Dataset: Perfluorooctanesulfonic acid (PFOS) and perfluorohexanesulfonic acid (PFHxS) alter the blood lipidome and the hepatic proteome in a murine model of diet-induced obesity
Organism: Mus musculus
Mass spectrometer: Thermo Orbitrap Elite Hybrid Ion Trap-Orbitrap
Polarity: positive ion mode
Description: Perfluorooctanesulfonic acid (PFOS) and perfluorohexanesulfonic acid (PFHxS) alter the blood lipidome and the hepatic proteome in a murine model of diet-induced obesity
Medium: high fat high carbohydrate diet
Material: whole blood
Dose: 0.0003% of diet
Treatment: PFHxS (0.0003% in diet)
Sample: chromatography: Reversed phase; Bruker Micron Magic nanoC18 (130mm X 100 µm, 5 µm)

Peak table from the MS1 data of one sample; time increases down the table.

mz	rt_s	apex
1059.790	10	9.4e3
823.937	10	3.3e3
896.797	10	3.3e3
687.963	10	2.3e3
876.829	10	1.0e3
394.083	16	6.4e3
610.183	21	1.3e4
393.083	21	1.3e4
414.269	21	8.0e3
615.139	21	5.5e3
350.251	25	1.3e4
366.109	25	8.7e3
366.246	25	7.5e3
397.147	25	4.7e3
377.178	30	6.3e3
353.121	30	5.8e3
701.390	34	1.3e4
366.282	34	1.0e4
698.363	34	8.4e3
426.216	34	8.4e3
379.137	34	6.0e3
425.178	34	5.8e3
404.977	39	1.8e4
387.199	39	1.4e4
383.168	39	1.1e4
401.215	39	1.1e4
369.152	39	8.9e3
382.220	39	8.8e3
399.163	39	8.8e3
381.152	39	8.4e3
385.184	39	7.8e3
391.194	39	7.7e3
409.184	39	7.4e3
421.183	39	6.9e3
377.157	39	6.4e3
473.236	39	6.0e3
439.194	39	5.9e3
403.194	39	5.5e3
493.030	43	1.4e4
383.295	43	1.3e4
382.190	43	8.4e3
397.042	43	7.3e3
485.358	162	1.1e4
439.074	162	4.3e3
424.306	162	4.0e3
357.187	162	3.7e3
384.207	162	3.1e3
379.172	162	2.5e3
374.989	166	6.4e3
376.945	166	5.7e3
372.973	166	4.3e3
396.934	166	2.8e3
363.162	171	7.5e3
425.287	171	5.7e3
362.930	171	4.4e3
451.037	171	2.7e3
371.316	171	2.6e3
368.888	171	2.5e3
350.987	171	2.0e3
425.058	171	1.9e3
520.848	171	1.5e3
362.024	171	1.4e3
684.202	175	7.3e3
430.888	175	6.7e3
542.120	175	4.8e3
539.162	175	4.3e3
391.016	175	4.2e3
615.139	175	3.6e3
469.328	175	3.5e3
428.891	175	3.4e3
543.117	175	3.2e3
428.855	175	2.2e3
527.068	175	2.2e3
470.098	175	2.1e3
483.063	175	2.0e3
402.951	175	1.9e3
414.839	175	1.8e3
412.876	175	1.8e3
358.990	175	1.7e3
354.873	175	1.5e3
550.217	175	1.5e3
601.087	175	1.5e3
428.931	175	1.4e3
504.868	175	1.3e3
531.022	175	1.3e3
455.313	175	1.2e3
759.221	175	1.2e3
529.072	175	8.7e2
380.969	177	7.6e3
452.870	177	7.3e3
432.885	177	6.6e3
454.867	177	5.8e3
434.882	177	2.5e3
602.974	177	1.9e3
532.909	177	1.4e3
492.817	177	1.3e3
356.909	177	1.2e3
608.992	177	1.0e3
536.910	177	1.0e3
908.238	182	1.3e4
1220.344	182	1.2e4
998.288	182	1.1e4
924.269	182	1.1e4
1079.261	182	5.9e3
584.127	182	4.8e3
430.913	182	4.0e3
1057.275	182	3.9e3
833.240	182	3.2e3
686.182	182	3.1e3
764.195	182	2.7e3
913.194	182	2.3e3
1225.299	182	2.2e3
839.175	182	2.2e3
914.194	182	2.2e3
1004.243	182	2.1e3
840.176	182	2.0e3
1088.322	182	2.0e3
819.211	182	2.0e3
516.944	182	1.9e3
424.897	182	1.8e3
799.183	182	1.7e3
630.191	182	1.6e3
768.153	182	1.5e3
507.101	182	1.4e3
1003.286	182	1.4e3
511.107	182	1.3e3
1368.381	182	1.2e3
859.203	182	1.1e3
1156.278	182	1.1e3
624.236	182	9.2e2
816.214	186	8.0e3
1185.307	186	6.6e3
836.217	186	5.8e3
963.251	186	5.2e3
1152.281	186	5.0e3
547.117	186	4.4e3
1056.275	186	2.6e3
621.136	186	2.4e3
560.871	186	2.0e3
521.119	186	1.8e3
1081.260	186	1.7e3
1086.322	186	1.7e3
864.266	186	1.7e3
758.221	186	1.6e3
1160.341	186	1.5e3
595.137	186	1.4e3
928.266	186	1.4e3
1130.293	186	1.4e3
510.609	186	1.2e3
659.145	186	1.1e3
1300.318	186	1.1e3
1443.402	186	9.8e2
733.195	186	9.6e2
1236.360	186	9.1e2
906.259	186	8.1e2
1037.269	189	1.4e4
1111.288	189	1.3e4
1294.363	189	5.4e3
1077.303	189	5.3e3
1115.285	189	4.8e3
982.256	189	4.3e3
965.249	189	3.7e3
1259.326	189	3.1e3
1190.303	189	2.0e3
1369.383	189	1.9e3
1334.347	189	8.7e2
987.212	189	7.7e2
687.200	193	1.0e3
430.888	197	8.8e3
432.885	197	7.1e3
428.891	197	4.2e3
467.043	197	3.2e3
436.879	197	9.4e2
801.180	202	1.1e3
815.214	203	1.2e4
1114.287	203	8.3e3
889.233	203	5.8e3
964.252	203	5.7e3
741.195	203	3.6e3
818.211	203	3.3e3
1189.304	203	3.1e3
1260.327	203	3.0e3
1072.307	203	2.9e3
966.249	203	2.8e3
1262.325	203	2.7e3
1146.326	203	2.7e3
652.145	203	1.4e3
1191.304	203	1.2e3
800.183	203	1.2e3
725.164	203	9.3e2
1043.266	203	9.2e2
851.251	205	2.5e3
743.192	205	1.3e3
371.009	205	9.5e2
1333.346	205	8.5e2
378.939	205	8.3e2
668.176	210	3.6e3
615.139	212	2.6e3
470.098	212	1.7e3
689.159	212	9.8e2
527.069	215	1.8e3
601.088	215	1.4e3
469.081	215	1.1e3
350.987	215	8.2e2
541.121	217	8.7e3
684.203	217	8.6e3
758.222	217	2.6e3
614.178	217	1.3e3
540.159	217	1.3e3
426.291	217	7.7e2
382.837	222	2.9e3
376.820	222	2.4e3
398.802	222	1.7e3
392.288	223	9.1e2
375.053	225	8.6e2
424.897	228	3.0e3
436.890	228	2.0e3
560.872	228	1.7e3
554.855	228	8.8e2
454.901	229	2.1e3
430.914	229	1.6e3
430.853	229	1.3e3
380.969	229	8.7e2
470.873	231	8.4e2
815.214	232	1.0e4
760.201	232	6.8e3
1146.325	232	6.2e3
889.233	232	3.6e3
834.220	232	3.2e3
1220.344	232	3.1e3
908.239	232	2.9e3
818.212	232	2.6e3
762.198	232	2.4e3
892.230	232	1.7e3
833.240	232	1.0e3
777.233	232	9.1e2
1077.261	232	8.4e2
1037.270	235	1.1e4
1111.289	235	1.1e4
1072.307	235	7.5e3
1185.307	235	4.6e3
963.251	235	3.9e3
999.289	235	2.5e3
998.288	235	2.1e3
1259.327	235	2.0e3
925.270	235	2.0e3
1295.364	235	1.4e3
1297.364	235	9.9e2
653.142	235	9.3e2
727.143	235	8.6e2
572.865	235	7.6e2
1079.261	235	7.6e2
984.255	235	7.6e2
506.086	237	2.7e3
799.183	237	1.4e3
356.073	239	4.6e3
817.211	239	4.6e3
776.232	239	1.6e3
595.137	239	1.3e3
607.210	239	1.2e3
449.121	239	9.0e2
476.198	239	8.7e2
850.251	241	1.0e4
761.201	241	4.2e3
924.270	241	2.2e3
836.217	241	1.7e3
702.213	241	1.3e3
855.207	241	1.2e3
443.141	241	1.1e3
852.230	241	1.0e3
624.236	241	9.7e2
669.156	241	9.1e2
358.070	246	8.0e2
434.882	251	2.2e3
778.231	256	1.3e3
850.251	263	1.8e4
815.214	263	1.6e4
1038.271	263	1.3e4
1037.270	263	1.2e4
1072.307	263	1.1e4
1111.288	263	1.1e4
760.201	263	1.0e4
1146.325	263	8.3e3
1186.308	263	5.5e3
834.220	263	5.2e3
447.100	263	5.2e3
908.238	263	4.9e3
889.233	263	4.9e3
521.118	263	4.8e3
963.251	263	4.6e3
1185.307	263	4.5e3
924.270	263	4.1e3
998.288	263	4.0e3
595.137	263	3.9e3
1220.344	263	3.6e3
669.156	263	3.6e3
776.232	263	3.6e3
855.207	263	3.6e3
742.195	263	3.3e3
653.124	263	3.2e3
580.105	263	3.1e3
702.214	263	2.6e3
801.162	263	2.5e3
1023.218	263	2.5e3
765.156	263	2.4e3
1260.327	263	2.3e3
1074.283	263	2.1e3
1077.263	263	2.1e3
628.195	263	2.0e3
1150.302	263	1.9e3
1152.282	263	1.9e3
1097.237	263	1.9e3
1259.327	263	1.7e3
1294.365	263	1.7e3
926.249	263	1.6e3
597.133	263	1.5e3
910.217	263	1.5e3
778.212	263	1.5e3
949.199	263	1.4e3
522.114	263	1.4e3
547.118	263	1.4e3
1151.280	263	1.3e3
983.258	263	1.3e3
1172.256	263	1.3e3
857.186	263	1.3e3
982.258	263	1.3e3
1000.267	263	1.2e3
1057.277	263	1.2e3
686.183	263	1.1e3
1056.277	263	1.1e3
1171.256	263	1.0e3
523.114	263	1.0e3
834.239	263	9.7e2
1101.234	263	9.3e2
584.627	263	9.3e2
729.123	263	9.1e2
839.176	263	9.0e2
840.176	263	8.6e2
914.195	263	8.4e2
743.175	263	8.1e2
725.164	263	8.0e2
433.047	263	7.8e2
852.230	268	3.2e3
727.143	268	2.9e3
875.180	268	1.9e3
762.180	268	1.6e3
799.183	268	1.2e3
637.093	268	1.1e3
612.825	268	9.2e2
836.199	268	9.1e2
1002.266	268	7.8e2
393.083	269	4.7e3
967.718	269	9.0e2
518.751	270	9.2e2
374.080	270	7.7e2
374.102	272	9.7e2
529.073	272	8.9e2
972.673	273	9.7e2
977.629	275	1.0e3
737.730	275	1.0e3
1148.304	276	9.0e2
524.768	278	2.6e3
419.316	279	1.0e3
758.650	279	8.5e2
646.713	279	8.0e2
622.735	281	1.6e3
502.787	281	1.5e3
540.733	281	1.3e3
732.774	281	1.0e3
430.888	283	1.1e4
428.891	283	5.8e3
434.883	283	3.8e3
454.867	283	1.9e3
452.870	283	1.7e3
404.819	283	1.6e3
450.873	283	1.1e3
436.879	283	1.0e3
617.780	283	9.2e2
456.864	283	8.3e2
764.667	284	2.1e3
742.685	284	1.3e3
644.718	286	2.8e3
543.117	288	1.9e3
1295.364	289	1.4e3
1294.364	289	1.1e3
1224.344	289	1.1e3
776.580	289	8.3e2
596.132	291	1.4e3
394.082	291	1.2e3
857.204	291	9.7e2
395.063	291	8.0e2
447.123	293	3.9e3
539.161	293	3.4e3
1150.326	294	2.3e3
1076.306	294	2.2e3
1296.364	294	1.5e3
547.618	294	9.2e2
1151.282	294	7.9e2
542.120	296	2.8e3
550.217	297	1.1e3
